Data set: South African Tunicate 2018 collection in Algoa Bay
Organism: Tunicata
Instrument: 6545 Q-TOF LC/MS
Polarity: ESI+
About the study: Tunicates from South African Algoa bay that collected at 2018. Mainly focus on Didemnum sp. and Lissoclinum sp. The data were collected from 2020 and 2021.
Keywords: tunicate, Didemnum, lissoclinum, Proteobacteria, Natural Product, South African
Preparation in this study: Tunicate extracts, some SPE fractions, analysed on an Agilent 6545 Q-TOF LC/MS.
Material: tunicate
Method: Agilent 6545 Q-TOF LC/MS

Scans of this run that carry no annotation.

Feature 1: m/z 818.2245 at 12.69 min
#MZ	norm. int.
73.0466	8
147.0660	4
207.0348	4
221.0841	21
267.0005	5
281.0500	31
282.0516	13
283.0493	6
295.1030	7
341.0157	7
355.0689	100
356.0703	31
357.0681	17
415.0396	6
429.0903	13
431.0887	4
503.1071	20
504.1092	9
818.2231	24

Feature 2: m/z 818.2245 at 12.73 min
#MZ	norm. int.
73.0467	63
74.0461	5
147.0655	53
148.0655	8
149.0613	7
207.0322	21
208.0326	5
221.0836	47
222.0856	11
223.0803	5
266.9988	28
267.9986	8
281.0511	62
282.0528	17
283.0500	11
326.9660	9
327.9638	5
341.0180	27
342.0148	8
343.0147	5
355.0702	100
356.0707	33
357.0668	19
358.0648	5
400.9860	15
415.0355	10
416.0372	6
417.0320	5

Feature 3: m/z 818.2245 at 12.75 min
#MZ	norm. int.
147.0653	5
221.0844	33
222.0873	5
223.0837	4
281.0513	32
282.0510	11
283.0494	6
295.1028	8
341.0172	4
355.0699	100
356.0706	39
357.0672	15
358.0685	5
369.1215	4
429.0895	17
430.0919	6
431.0836	4
503.1072	16
504.1068	7
505.1076	6
818.2214	24

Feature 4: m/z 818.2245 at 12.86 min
#MZ	norm. int.
147.0659	5
207.0325	5
207.0676	4
221.0836	30
281.0508	39
282.0531	8
295.1012	6
341.0243	4
355.0698	100
356.0711	31
357.0686	22
415.0343	6
429.0893	7
430.0911	8
431.0853	5
503.1071	10
504.1094	10
505.1022	6
577.1256	5
818.2213	22

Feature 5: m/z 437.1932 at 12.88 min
#MZ	norm. int.
55.0550	76
137.0969	26
201.1031	31
262.0809	23
267.1671	82
303.1138	56
408.2204	24
437.1901	100

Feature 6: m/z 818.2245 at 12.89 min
#MZ	norm. int.
73.0471	5
147.0642	8
221.0840	20
222.0873	6
223.0794	8
281.0508	51
282.0494	9
295.1046	4
355.0695	100
356.0716	30
357.0674	21
358.0674	5
415.0359	4
429.0890	13
430.0882	5
431.0948	5
503.1077	11
504.1096	8
577.1210	5
818.2197	25

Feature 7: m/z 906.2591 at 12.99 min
#MZ	norm. int.
147.0650	5
221.0843	29
222.0861	6
281.0506	22
282.0513	5
295.1029	12
341.0174	7
355.0703	70
356.0707	20
357.0673	13
429.0891	100
430.0892	42
431.0880	21
432.0865	5
503.1082	7
504.1093	5
906.2587	37

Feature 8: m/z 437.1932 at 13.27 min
#MZ	norm. int.
57.0709	48
140.1077	38
167.9817	26
186.0469	24
260.0630	73
304.1247	73
437.1873	100

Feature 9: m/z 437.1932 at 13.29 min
#MZ	norm. int.
57.0707	100
160.0743	42
212.2362	17
219.0054	21
275.8171	18
283.0228	40
323.2551	29
330.0065	13
331.3163	18
437.1967	80

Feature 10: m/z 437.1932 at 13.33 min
#MZ	norm. int.
95.0088	64
154.1614	75
171.1165	100
174.1830	37
185.0434	13
223.8653	16
295.0281	38

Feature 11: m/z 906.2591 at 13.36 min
#MZ	norm. int.
207.0319	5
221.0831	34
222.0824	9
223.0823	6
281.0498	28
282.0518	7
283.0479	6
295.1044	8
341.0179	9
355.0692	100
356.0704	26
357.0679	15
415.0318	5
429.0883	95
430.0894	57
431.0882	19
432.0869	5
503.1082	14
504.1043	10
652.1426	5
889.2269	4
890.2275	5
906.2576	36

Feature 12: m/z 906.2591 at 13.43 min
#MZ	norm. int.
73.0465	13
147.0653	8
149.0629	8
221.0831	36
222.0826	8
223.0829	14
281.0522	31
282.0486	12
295.1003	23
296.1023	22
297.0800	6
341.0182	19
342.0169	12
355.0693	62
356.0708	19
357.0724	6
370.1250	5
429.0880	100
430.0881	35
431.0876	28
432.0832	6
503.1059	5
504.1033	5
505.1099	4
577.1298	6
651.1411	4
891.2263	5
906.2570	49

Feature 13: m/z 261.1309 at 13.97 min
#MZ	norm. int.
57.0712	6
58.0653	25
74.0610	23
113.0586	15
179.1306	15
204.1498	9
204.1869	1
205.1663	25
214.2148	21
246.1823	4
261.1290	100

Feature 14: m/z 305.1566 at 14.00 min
#MZ	norm. int.
87.0449	3
220.9945	3
227.0997	4
249.1377	3
265.1353	6
291.1481	4
305.1571	100

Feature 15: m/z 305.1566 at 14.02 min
#MZ	norm. int.
214.2177	2
215.2194	12
231.1094	10
231.1358	15
279.0808	6
305.1556	100

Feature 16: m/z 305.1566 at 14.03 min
#MZ	norm. int.
57.0448	58
67.0278	96
68.0368	41
84.0557	100
90.0354	47
91.0524	76
96.0764	40
108.0428	54
147.0901	22
180.0669	33
193.0643	60
208.0877	20

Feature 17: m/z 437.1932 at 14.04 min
#MZ	norm. int.
57.0688	74
73.0640	79
84.0547	7
107.0826	47
185.0435	18
203.1374	28
208.9913	17
212.2358	79
218.1623	43
303.1168	14
381.2415	18
437.1887	100

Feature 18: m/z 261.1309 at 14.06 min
#MZ	norm. int.
107.0611	39
111.0538	21
121.0997	27
124.0843	10
156.1380	29
164.1169	52
200.2036	17
214.2138	92
217.1185	34
261.1305	100

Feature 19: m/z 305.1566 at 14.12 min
#MZ	norm. int.
125.1083	4
163.0759	3
197.0824	5
214.2128	5
250.1106	2
290.1635	5
305.1562	100

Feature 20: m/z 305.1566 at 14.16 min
#MZ	norm. int.
77.0388	51
80.0482	26
84.0560	35
107.0718	96
123.0567	51
124.0820	38
157.0498	94
179.0607	53
204.0540	67
205.0694	48
208.0865	27
235.1352	34
252.1321	100

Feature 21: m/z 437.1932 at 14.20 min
#MZ	norm. int.
57.0696	47
89.0582	96
168.0793	12
197.1540	33
217.1212	5
232.8815	8
251.9617	50
350.1501	14
371.1614	54
378.2566	15
417.3742	12
421.2126	11
437.1902	100

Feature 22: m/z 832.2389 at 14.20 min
#MZ	norm. int.
73.0464	4
147.0689	13
207.0321	9
221.0827	56
222.0812	8
223.0816	20
224.0792	10
281.0476	54
282.0497	21
283.0495	7
342.0237	7
355.0688	100
356.0693	76
357.0668	20
369.1217	10
415.0371	9
416.0413	4
429.0882	24
430.0900	15
445.1351	6
503.1053	17
504.1046	21
505.1088	9
549.4904	5
596.1536	4
657.4708	6
667.4626	5
832.2352	25

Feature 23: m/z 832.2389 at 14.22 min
#MZ	norm. int.
134.1185	4
147.0650	18
207.0310	12
208.0300	8
221.0837	44
222.0883	7
223.0794	6
281.0501	56
282.0487	21
283.0489	6
297.1059	7
341.0201	8
355.0705	100
356.0699	37
357.0663	36
371.1015	4
415.0363	5
417.0319	5
429.0853	13
430.0901	8
503.1039	9
504.1067	11
506.1106	4
578.1223	15
763.8195	7
832.2330	18

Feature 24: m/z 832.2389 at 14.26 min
#MZ	norm. int.
74.0465	4
147.0656	8
148.0629	5
207.0301	5
221.0829	37
223.0798	5
281.0512	35
282.0500	7
283.0485	4
295.1016	5
296.1022	7
341.0169	10
355.0695	100
356.0708	27
357.0693	18
358.0665	5
429.0865	13
430.0883	11
431.0912	5
503.1052	15
504.1034	13
505.1064	4
578.1213	6
832.2390	26

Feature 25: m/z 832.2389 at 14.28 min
#MZ	norm. int.
58.0229	5
73.0471	46
73.0647	7
74.0465	8
131.0349	6
147.0658	60
207.0315	35
221.0841	76
222.0821	12
223.0857	8
224.0793	5
266.9980	38
268.9841	6
281.0505	74
282.0505	25
283.0466	6
326.9649	18
341.0179	31
342.0163	13
343.0164	10
355.0699	100
356.0694	52
357.0658	17
400.9828	5
401.9830	6
415.0362	21
416.0334	11
818.7767	5

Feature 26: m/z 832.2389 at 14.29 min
#MZ	norm. int.
73.0458	4
147.0665	6
221.0835	18
281.0509	34
282.0494	6
283.0511	7
295.1008	5
341.0130	4
355.0699	100
356.0708	40
357.0695	18
369.1177	6
429.0881	24
430.0883	8
503.1042	5
504.1061	11
505.1040	5
658.4104	5
816.2008	4
832.2372	27

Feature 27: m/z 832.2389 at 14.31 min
#MZ	norm. int.
73.0466	13
147.0660	6
221.0831	43
222.0850	9
223.0814	5
281.0523	46
283.0483	14
295.1011	20
341.0202	6
355.0703	100
356.0706	50
357.0664	20
358.0633	6
415.0362	6
429.0888	26
430.0917	8
503.1059	22
504.1097	9
505.1048	5
577.1251	4
578.1259	6
579.1215	6
580.1208	6
832.2372	34

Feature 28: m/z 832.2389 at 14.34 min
#MZ	norm. int.
73.0468	25
147.0650	55
207.0320	23
221.0838	69
222.0833	10
266.9982	27
267.9965	8
281.0502	56
282.0533	9
283.0513	8
326.9647	12
341.0189	34
342.0193	12
343.0150	5
355.0702	100
356.0717	15
357.0675	11
358.0733	8
400.9816	9
401.9833	9
415.0397	8
416.0352	8
417.0302	4

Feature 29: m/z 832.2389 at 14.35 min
#MZ	norm. int.
147.0650	7
221.0849	42
222.0816	8
281.0494	33
282.0524	18
283.0485	5
295.1000	6
341.0162	4
355.0693	100
356.0699	38
357.0680	21
358.0687	4
369.1226	5
415.0344	8
416.0318	4
429.0883	29
430.0879	11
431.0853	6
503.1079	23
504.1097	7
505.1025	7
506.1024	6
577.1262	11
578.1214	8
832.2357	51

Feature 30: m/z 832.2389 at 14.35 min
#MZ	norm. int.
73.0470	70
144.0769	7
147.0650	38
184.0744	6
207.0330	48
208.0331	11
221.0838	81
222.0841	13
266.9992	22
267.9995	9
281.0507	92
282.0534	27
283.0475	14
295.1001	10
326.9645	19
341.0169	49
342.0182	7
343.0176	14
344.0149	7
355.0697	100
356.0685	49
357.0674	37
358.0704	8
400.9784	10
415.0331	16
417.0432	7
432.0881	6
474.1128	6

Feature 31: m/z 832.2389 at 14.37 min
#MZ	norm. int.
73.0472	45
74.0461	7
147.0649	33
148.0637	11
207.0326	24
221.0835	73
223.0859	12
266.0981	5
266.9989	25
267.9958	6
268.9982	5
281.0494	100
282.0522	20
283.0516	14
296.1074	6
326.9661	4
341.0190	48
342.0177	17
343.0125	7
344.0144	5
355.0681	87
356.0685	30
357.0667	30
400.9857	13
401.9822	7
415.0343	16
416.0372	8
430.0888	4

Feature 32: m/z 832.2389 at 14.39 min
#MZ	norm. int.
85.1005	5
147.0656	5
221.0838	17
281.0516	35
282.0522	7
283.0468	11
295.1009	12
341.0112	5
355.0699	100
356.0694	40
357.0677	24
415.0374	6
416.0355	4
429.0896	10
430.0874	8
503.1064	11
504.1094	10
505.1023	9
565.0615	4
577.1218	6
579.1241	7
832.2377	25

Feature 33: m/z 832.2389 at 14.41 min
#MZ	norm. int.
73.0462	8
147.0662	9
148.0665	5
207.0307	5
221.0844	24
222.0882	14
281.0520	36
282.0545	7
283.0544	6
295.1050	9
296.1000	5
341.0153	10
355.0686	100
356.0703	33
357.0685	12
358.0628	8
415.0363	8
429.0882	8
430.0866	10
431.0865	11
503.1073	15
504.1094	8
506.1029	4
577.1268	9
603.6682	5
832.2386	20

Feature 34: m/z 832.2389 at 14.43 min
#MZ	norm. int.
67.0542	6
76.0565	5
177.1090	5
207.0329	5
221.0843	20
222.0862	8
276.2608	4
281.0493	30
282.0482	12
295.1068	4
341.0188	6
343.0111	6
355.0690	100
356.0699	32
357.0654	6
416.0359	4
429.0906	15
430.0929	7
431.0866	6
503.1065	10
504.1026	5
505.1017	9
522.1356	5
550.0139	4
578.1282	7
579.1235	6
832.2384	19

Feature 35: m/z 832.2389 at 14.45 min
#MZ	norm. int.
73.0467	16
147.0645	12
207.0337	7
221.0837	18
281.0500	43
282.0502	15
283.0512	11
295.1058	8
342.0193	10
355.0691	100
356.0694	62
357.0682	21
365.2816	5
400.9805	12
415.0358	11
429.0856	18
430.0901	9
431.0868	11
503.0742	6
503.1069	12
504.1092	16
505.1036	8
506.1069	7
577.1266	5
578.1218	8
580.1198	5
581.1154	7
832.2356	40

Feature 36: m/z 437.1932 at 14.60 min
#MZ	norm. int.
54.9363	25
57.9349	61
86.0946	100
107.9905	34
138.0934	31
155.0091	35
174.1059	16
185.8001	50
185.8156	55
334.0895	11

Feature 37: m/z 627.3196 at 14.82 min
#MZ	norm. int.
209.1217	15
285.2787	6
314.8254	6
388.7163	17
399.1789	7
492.9561	11
511.8559	13
530.8275	9
544.3466	5
546.8873	3
552.8348	15
569.0155	6
569.4466	7
627.3207	100

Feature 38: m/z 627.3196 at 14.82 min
#MZ	norm. int.
57.0342	7
58.9604	10
73.0646	25
133.0845	59
175.9212	29
271.8190	8
312.9846	10
325.7437	7
353.2788	4
507.2838	6
569.3070	24
570.3094	10
598.3125	12
627.3183	100
